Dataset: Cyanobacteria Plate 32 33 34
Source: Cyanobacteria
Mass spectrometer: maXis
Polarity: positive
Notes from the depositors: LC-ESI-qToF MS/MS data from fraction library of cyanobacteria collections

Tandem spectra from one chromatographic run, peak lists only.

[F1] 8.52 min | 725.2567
149.0229 7
157.1228 3
217.0855 3
269.1878 3
316.1928 3
375.2321 4
493.8287 3
704.2947 6
705.2832 5
722.4566 4
725.2578 100

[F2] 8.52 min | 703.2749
133.0309 6
149.0229 86
150.0285 9
199.0746 24
200.0845 7
217.0847 29
235.0966 37
271.1521 8
297.0343 11
375.2193 6
383.1087 23
385.1270 7
401.1195 39
402.1297 12
469.1776 7
617.2062 15
618.2131 9
703.2744 100

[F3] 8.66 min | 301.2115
109.1001 6
125.0977 3
150.1348 3
239.2369 7
240.2399 15
241.2402 5
257.2468 18
258.2498 81
259.2524 8
260.2543 5
275.2575 7
276.2605 17
277.2616 5
299.3134 5
301.2101 100

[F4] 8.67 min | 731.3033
143.1046 6
152.0478 8
175.1294 10
184.0738 7
211.1438 6
233.1744 10
235.1001 5
284.1839 5
301.2079 12
371.2185 6
479.3624 5
727.2565 13
727.4268 7
728.2591 6
728.4410 9
729.4290 12
731.3016 100

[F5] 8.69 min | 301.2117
109.1052 3
145.1032 3
202.1882 2
240.2404 14
241.2447 6
257.2457 22
258.2511 76
259.2565 15
275.2578 5
276.2587 19
277.2619 3
301.2108 100

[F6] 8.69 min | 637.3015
161.1313 6
301.2050 4
319.2256 5
337.3058 6
460.2260 6
533.2574 5
547.2691 31
548.2726 11
550.2830 7
575.2653 58
576.2680 22
577.2723 21
578.2816 8
587.2621 6
634.4191 9
635.3734 8
635.4381 8
637.3015 100

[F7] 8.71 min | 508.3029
173.1349 2
174.0910 15
186.0929 9
196.0737 3
218.0770 3
239.2394 3
240.1362 4
245.1232 2
251.0892 3
257.2483 3
258.1616 2
268.1376 7
269.1371 3
290.1118 3
465.3290 5
467.3424 3
506.3304 4
508.3038 100

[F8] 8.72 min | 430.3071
370.3249 6
427.3329 5
428.2942 6
430.3066 100

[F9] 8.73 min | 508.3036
174.0911 8
186.0940 4
218.0806 9
237.2217 7
465.3350 7
466.3336 6
505.3249 11
508.3033 100

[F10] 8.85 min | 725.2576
123.1149 1
133.0638 1
149.0214 1
187.1323 1
217.0848 1
218.0907 1
232.1626 1
402.1316 1
552.5142 1
657.2033 1
704.2709 1
722.4454 1
723.4293 1
725.2581 100

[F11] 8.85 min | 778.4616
167.0515 1
218.1526 2
228.1375 3
242.1511 5
315.2024 2
355.2373 2
356.2455 3
369.2500 13
370.2582 4
402.2259 1
403.2379 3
432.2017 1
434.2046 2
435.2100 7
436.2121 3
757.4877 1
775.5599 1
778.4606 100

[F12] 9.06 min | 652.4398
97.0110 12
107.0855 6
119.0857 4
131.0859 4
140.0527 6
141.0368 5
145.0997 4
155.0854 4
157.1032 4
344.2036 12
358.2196 13
374.2133 4
376.2303 100
377.2331 22
378.2311 6
634.4269 6
635.4306 4
652.4387 74
